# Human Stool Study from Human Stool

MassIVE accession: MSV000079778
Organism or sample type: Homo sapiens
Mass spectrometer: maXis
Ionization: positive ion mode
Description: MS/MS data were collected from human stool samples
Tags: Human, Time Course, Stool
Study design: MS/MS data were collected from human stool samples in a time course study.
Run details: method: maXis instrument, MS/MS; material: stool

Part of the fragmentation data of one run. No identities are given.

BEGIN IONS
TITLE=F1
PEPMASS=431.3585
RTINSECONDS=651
151.078 100
152.083 13
217.127 12
123.083 8
221.122 8
205.128 7
203.111 6
191.111 6
165.093 6
431.354 6
231.143 5
95.089 5
153.086 4
177.093 4
175.112 4
371.192 4
153.126 3
218.128 3
222.122 3
249.265 3
293.292 3
163.115 3
373.195 3
219.139 3
373.237 3
132.106 3
111.085 2
189.098 2
121.102 2
192.113 2
321.246 2
347.055 2
135.086 2
109.103 2
130.160 2
END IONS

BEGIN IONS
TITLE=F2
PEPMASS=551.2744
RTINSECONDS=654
551.275 100
523.278 42
524.284 13
495.283 13
536.250 6
451.252 6
525.283 6
423.261 5
507.250 5
463.218 4
496.289 3
522.266 3
437.238 3
436.229 3
449.241 3
537.250 3
494.235 3
321.243 3
450.245 3
508.255 3
535.241 3
523.350 2
477.232 2
452.260 2
422.248 2
251.084 2
435.231 2
357.296 2
277.205 2
495.365 2
105.075 2
424.260 2
480.260 2
509.264 2
478.251 1
549.400 1
END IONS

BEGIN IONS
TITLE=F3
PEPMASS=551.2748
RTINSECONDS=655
551.274 100
523.279 35
524.279 14
495.282 13
451.255 7
536.250 4
525.285 4
496.286 4
537.252 3
508.252 3
423.264 3
436.229 3
449.242 3
507.245 3
435.225 3
522.268 2
321.243 2
421.240 2
477.235 2
463.221 2
535.246 2
424.257 2
523.352 2
422.249 2
407.228 2
281.134 2
421.198 2
452.252 2
374.246 2
479.262 1
494.245 1
480.268 1
410.223 1
434.215 1
452.284 1
478.245 1
END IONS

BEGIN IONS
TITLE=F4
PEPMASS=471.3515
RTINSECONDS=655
471.354 100
155.015 83
98.985 58
141.131 21
338.218 21
156.014 20
287.196 19
51.925 19
356.221 19
321.229 18
355.227 18
339.212 17
181.134 17
116.149 17
333.325 17
218.207 16
337.205 16
173.024 16
199.115 15
174.030 14
197.059 14
289.160 14
207.180 14
125.138 14
135.118 14
354.841 14
320.242 13
354.212 13
189.052 13
179.067 13
187.117 13
324.017 13
319.247 13
348.170 13
353.150 13
152.995 13
END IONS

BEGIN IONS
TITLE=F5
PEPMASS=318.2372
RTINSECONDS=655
141.130 100
109.104 52
151.115 43
123.121 39
95.088 36
253.255 31
183.176 31
137.136 26
281.251 24
105.071 24
142.135 23
147.122 23
107.087 23
151.155 22
165.163 19
181.091 18
119.090 16
193.158 16
139.114 16
254.265 16
235.242 15
165.095 15
161.133 15
255.265 15
175.154 15
189.167 15
169.158 14
179.181 14
137.101 14
170.164 13
179.143 13
181.158 12
178.029 12
150.147 12
316.229 12
122.071 11
END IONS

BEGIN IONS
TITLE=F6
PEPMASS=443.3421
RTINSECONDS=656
443.342 100
165.094 61
137.099 7
313.280 7
107.089 6
203.184 6
135.119 5
166.097 5
121.108 5
177.171 5
149.097 4
151.947 4
179.174 4
261.145 4
355.213 4
120.013 3
301.263 3
123.116 3
103.056 3
247.206 3
267.171 3
362.313 3
201.168 3
133.108 3
134.103 3
164.155 3
169.096 3
337.220 3
425.346 3
277.189 3
303.119 3
423.410 3
217.175 3
250.109 3
275.085 3
141.095 3
END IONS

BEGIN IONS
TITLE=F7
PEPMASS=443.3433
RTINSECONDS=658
443.341 100
165.094 35
119.085 10
135.119 7
169.031 7
189.168 7
209.134 6
313.278 5
373.227 5
151.076 5
135.153 5
133.116 4
187.166 4
189.025 4
193.163 4
137.099 4
166.163 4
149.139 4
355.224 4
399.129 4
152.077 4
309.300 4
95.090 4
107.085 4
173.135 4
295.098 4
134.110 4
274.143 4
121.097 4
181.121 4
189.052 4
353.184 4
222.889 4
369.266 4
149.101 4
193.127 4
END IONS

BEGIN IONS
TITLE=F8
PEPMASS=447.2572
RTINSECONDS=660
165.094 100
447.253 46
444.339 38
191.110 26
166.093 25
314.285 24
134.980 23
120.082 22
445.341 21
313.282 19
149.099 19
321.245 18
175.151 18
227.084 18
192.116 17
177.096 17
353.271 17
109.107 16
112.123 16
281.254 16
355.275 16
209.017 16
337.279 16
171.059 15
150.099 15
148.883 15
428.880 15
151.111 15
213.096 15
222.127 15
250.178 15
190.128 15
123.086 14
177.073 14
338.219 14
217.163 14
END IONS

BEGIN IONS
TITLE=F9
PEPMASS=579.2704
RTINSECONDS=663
535.280 100
536.282 42
537.293 18
538.292 7
579.271 5
506.238 4
489.275 4
447.224 4
517.265 3
321.245 3
462.245 3
507.278 2
436.248 2
507.236 2
END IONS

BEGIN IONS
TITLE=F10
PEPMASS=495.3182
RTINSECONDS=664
155.013 100
229.056 32
98.986 18
355.231 16
325.170 15
373.222 14
421.355 14
189.096 14
161.106 13
133.107 13
264.180 12
123.119 12
113.097 12
333.012 12
443.246 12
493.358 12
349.303 12
105.077 11
181.054 11
414.277 11
183.010 11
305.178 11
357.232 11
254.986 11
107.085 11
178.807 11
380.198 11
309.148 10
335.266 10
57.920 10
221.077 10
238.241 10
289.079 10
327.256 10
377.316 10
432.159 10
END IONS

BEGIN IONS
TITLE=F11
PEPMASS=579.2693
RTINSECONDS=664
535.279 100
536.282 43
537.292 41
538.297 10
506.239 5
489.266 5
517.266 3
519.280 3
579.265 3
435.265 3
462.242 3
434.219 3
576.421 2
535.423 2
301.148 2
520.244 2
508.249 2
447.225 2
507.282 2
448.232 2
490.276 2
461.240 2
END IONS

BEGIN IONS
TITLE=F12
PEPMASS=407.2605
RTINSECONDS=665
151.078 100
191.110 13
152.082 12
113.004 7
169.028 6
123.084 5
177.095 5
153.085 4
387.299 4
205.126 3
192.112 3
150.073 2
END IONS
